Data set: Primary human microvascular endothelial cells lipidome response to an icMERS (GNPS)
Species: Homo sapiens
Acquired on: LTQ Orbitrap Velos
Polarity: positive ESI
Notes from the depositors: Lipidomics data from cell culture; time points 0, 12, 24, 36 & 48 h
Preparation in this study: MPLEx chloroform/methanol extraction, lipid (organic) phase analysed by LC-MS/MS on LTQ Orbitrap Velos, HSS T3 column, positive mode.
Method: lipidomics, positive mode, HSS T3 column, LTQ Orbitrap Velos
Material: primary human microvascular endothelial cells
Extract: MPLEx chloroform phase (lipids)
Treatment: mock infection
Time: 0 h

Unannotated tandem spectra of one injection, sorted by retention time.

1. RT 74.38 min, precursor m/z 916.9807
882.0015[1000]|900.0417[252]|864.0383[143]|899.0908[104]|843.0610[33]

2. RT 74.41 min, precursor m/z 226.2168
208.2273[1000]|100.1381[950]|180.1859[740]|169.2043[711]|209.2437[633]|166.1250[599]|138.1834[312]|58.0655[290]|141.1760[275]|168.1574[218]|184.1065[206]|185.1337[205]|155.0938[121]|192.1786[117]|123.1344[107]|142.1864[82]|194.2337[49]|139.1508[46]|136.0187[42]|156.1973[35]|167.2120[32]|175.1599[30]

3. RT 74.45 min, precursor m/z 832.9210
815.9764[1000]|815.0125[934]|576.7026[194]|520.6329[140]|590.6971[115]|577.7205[78]|184.1075[74]|342.3563[65]|797.9771[60]|548.6706[51]|534.6381[51]|591.8063[48]

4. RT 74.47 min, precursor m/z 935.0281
917.1618[1000]|900.1086[174]|899.1686[120]|918.1150[105]|916.5264[99]|880.1081[53]|635.7078[40]|882.1537[36]|661.7626[36]|633.7424[35]|663.7897[33]

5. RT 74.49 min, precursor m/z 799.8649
781.8790[1000]|547.5540[129]|561.6417[113]|715.8940[102]|645.6912[101]|519.5396[93]|505.5324[91]|687.8700[89]|575.6500[88]|631.6512[86]|743.8848[84]|729.8308[83]|782.9847[81]|589.6037[80]|673.8267[78]|603.6565[69]|701.9259[67]|617.7354[64]|533.5273[62]|659.7144[60]|463.5449[53]|449.4225[52]|477.5447[50]|193.2232[47]|421.4877[46]|655.8076[44]|697.8328[43]|435.4403[41]

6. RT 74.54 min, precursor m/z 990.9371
691.7164[1000]|690.7271[802]|605.5747[372]|689.6991[372]|604.5848[350]|717.7413[332]|974.0170[290]|635.6667[251]|634.6517[240]|716.7404[193]|578.5594[153]|688.6760[140]|579.5711[122]|603.6126[113]|719.7657[112]|606.6072[109]|662.7631[99]|973.2071[98]|718.8145[95]|633.6508[88]|663.7104[88]|661.6945[85]|607.6329[81]|577.6154[72]|715.9199[63]|693.7723[53]|692.7717[51]|687.8195[40]

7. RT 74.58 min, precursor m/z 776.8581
759.9203[1000]|759.1116[303]|300.3500[236]|272.2900[91]|356.4273[87]|758.3201[44]|296.3376[34]

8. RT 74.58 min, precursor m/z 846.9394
846.9391[1000]|590.6620[127]|534.5994[71]|591.6656[60]|828.9301[52]|829.9324[34]|535.6021[28]|594.6569[12]|592.6684[11]|562.6308[10]|576.6466[10]|296.3322[9]|830.9368[9]|538.5936[6]|536.6055[5]

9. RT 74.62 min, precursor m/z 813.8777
795.9193[1000]|729.7784[143]|645.7281[130]|631.6925[123]|673.7162[122]|603.6127[116]|715.8004[114]|757.8907[114]|575.6996[114]|687.7860[113]|701.7548[108]|659.6566[98]|589.6476[97]|617.6680[94]|743.8524[93]|547.6548[91]|435.4623[84]|533.5834[80]|505.5664[79]|519.5880[79]|561.6151[78]|491.5008[75]|463.5219[75]|449.5033[70]|477.5362[67]|184.0239[67]|794.9844[65]|365.4443[61]

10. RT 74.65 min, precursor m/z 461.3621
289.1956[1000]|141.1031[816]|303.2305[775]|155.1086[689]|307.1380[555]|85.0874[439]|99.0635[420]|321.1694[297]|148.9919[149]|288.1780[111]|302.2958[103]|443.4021[102]|113.1165[88]|444.3295[35]|167.1306[35]

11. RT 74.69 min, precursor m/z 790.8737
773.8845[1000]|772.9773[465]|605.6211[423]|592.7507[340]|534.7876[71]|552.6497[48]|535.5804[32]

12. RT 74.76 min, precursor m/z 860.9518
844.0746[1000]|843.2632[384]|841.9871[67]

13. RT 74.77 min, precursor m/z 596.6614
357.4239[1000]|358.3950[731]

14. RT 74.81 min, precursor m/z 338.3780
321.3275[1000]|303.3615[359]|212.2539[69]|320.3593[54]|237.2873[34]

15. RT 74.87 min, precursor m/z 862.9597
846.0400[1000]|845.2256[391]|844.1237[205]|563.5637[58]|589.7366[40]|577.6111[37]|591.6960[36]|549.7800[33]

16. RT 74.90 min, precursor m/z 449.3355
291.2473[1000]|290.2718[969]|142.1704[549]|289.1703[480]|431.4834[402]|309.2306[294]|308.2023[174]|393.1690[133]|307.3511[111]|292.8805[97]|432.4843[96]|150.1291[80]|149.1434[80]|167.1345[54]|390.4010[50]|151.1299[47]|323.3518[47]|351.2887[46]|281.3368[46]|267.1208[42]|363.0748[42]|287.8135[39]|374.2070[32]|291.9437[30]

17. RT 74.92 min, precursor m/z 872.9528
855.9946[1000]|855.0381[698]|838.0093[302]|774.9464[234]|575.6871[99]|599.6128[90]|687.8315[81]|837.0523[70]|788.8895[67]|839.0958[64]|845.0814[59]|817.0617[59]|588.7444[44]|815.0551[44]|690.8774[41]|746.9580[39]|284.3453[38]|732.9310[37]|616.7263[33]|830.9465[31]|589.8258[30]

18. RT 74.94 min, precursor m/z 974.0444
957.0798[1000]|958.1678[680]|940.0868[551]|922.1964[267]|919.1127[177]|939.3815[139]|899.1710[132]|920.1239[124]|703.7344[109]|915.1786[71]|900.2535[57]|730.9640[57]|912.0919[55]|943.0735[51]|577.8423[48]|691.7767[47]|675.7422[45]|764.8652[44]|928.1823[43]|647.6111[43]|574.6899[43]|688.9557[42]|933.1785[42]|217.0593[39]|669.9092[39]|878.0922[39]|875.8887[39]|569.5809[38]

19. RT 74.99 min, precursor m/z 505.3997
487.4866[1000]|151.1749[480]|488.6501[324]|445.3313[189]|417.0908[144]|496.9678[127]|111.1198[127]|461.0561[96]|271.0718[84]|137.1536[80]|366.4019[75]|109.0319[70]|448.9618[60]|301.3264[59]|282.9895[51]|388.6687[45]|481.4267[44]|227.1023[43]|447.4710[42]|429.5201[41]|263.2496[41]|285.1347[37]|478.3659[35]|405.3806[33]|457.5100[32]|150.1096[32]|272.3292[30]|446.4248[30]

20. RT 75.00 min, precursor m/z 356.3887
314.2483[1000]|286.3112[869]|268.3224[651]|271.1732[498]|315.1734[443]|296.1158[341]|312.1285[324]|240.0685[302]|297.2352[290]|211.2430[283]|182.1538[248]|254.1912[247]|313.3546[222]|340.2358[211]|169.1542[196]|85.9986[177]|326.0494[176]|202.1265[156]|109.0981[142]|283.2121[116]|113.1253[91]

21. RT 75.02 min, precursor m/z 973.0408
955.1506[1000]|938.1852[724]|956.1771[462]|664.8314[436]|937.0261[154]|917.0475[122]|920.2557[100]|650.7916[97]|704.8365[75]|901.2466[71]|945.1147[69]|884.1123[69]|915.1514[66]|830.3566[64]|356.3688[62]|887.6236[61]|913.0090[59]|646.0090[55]|701.8629[49]|860.0015[49]|381.4009[48]|841.1626[47]|323.3795[44]|801.9405[43]|939.0942[42]|423.4108[42]|661.7092[41]|728.8725[40]

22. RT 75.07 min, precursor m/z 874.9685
858.0763[1000]|857.1464[607]|562.7346[153]|590.8300[132]|618.8869[122]|840.1152[75]|601.7191[72]|575.7075[62]|856.3469[59]|563.7446[58]|578.9601[55]|577.6620[50]|591.8350[47]|603.6428[40]|619.9481[40]|522.8101[37]|689.7958[32]|579.8729[30]

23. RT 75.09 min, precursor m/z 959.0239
924.0775[1000]|942.1144[312]|906.1703[148]|941.2248[81]

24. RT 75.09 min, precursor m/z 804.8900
804.8906[1000]|300.3265[420]|296.3317[102]|301.3298[49]|282.3161[46]|786.8808[39]|272.2953[32]|328.3580[21]|356.3897[16]|787.8845[15]|297.3353[13]

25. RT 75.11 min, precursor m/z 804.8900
300.3020[1000]|786.9829[596]|787.9609[311]|296.3138[143]|301.3175[118]|328.3892[70]|356.3914[56]

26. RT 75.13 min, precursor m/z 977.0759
959.1306[1000]|960.1650[163]|921.6321[145]|942.2329[105]|941.1853[90]|922.2672[60]|703.8007[47]|677.8659[46]|705.8247[45]|928.1956[43]

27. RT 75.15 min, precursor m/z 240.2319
194.1434[1000]|100.0901[997]|222.1608[765]|180.1954[668]|223.2379[616]|181.1712[487]|182.1474[435]|141.1707[331]|140.1166[283]|166.1523[197]|151.1798[143]|152.1164[132]|208.2616[131]|204.1523[130]|136.1254[128]|194.9859[107]|197.0764[87]|164.1674[79]|206.1277[76]|237.1898[72]|167.1738[72]|150.1315[71]|183.1330[70]|137.0599[58]|196.1815[56]|160.1990[54]|198.2297[51]|142.0719[46]

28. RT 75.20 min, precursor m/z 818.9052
801.9583[1000]|801.0043[210]|356.3819[54]|580.7048[32]

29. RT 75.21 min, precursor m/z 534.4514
517.5494[1000]|516.5297[495]|475.2162[174]|504.2523[171]|474.3793[157]|515.6949[148]|476.5481[135]|282.2463[122]

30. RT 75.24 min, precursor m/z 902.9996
886.0123[1000]|603.5728[465]|885.1862[437]|884.1279[110]|605.6441[60]|868.0996[51]|601.6876[45]|650.8329[38]
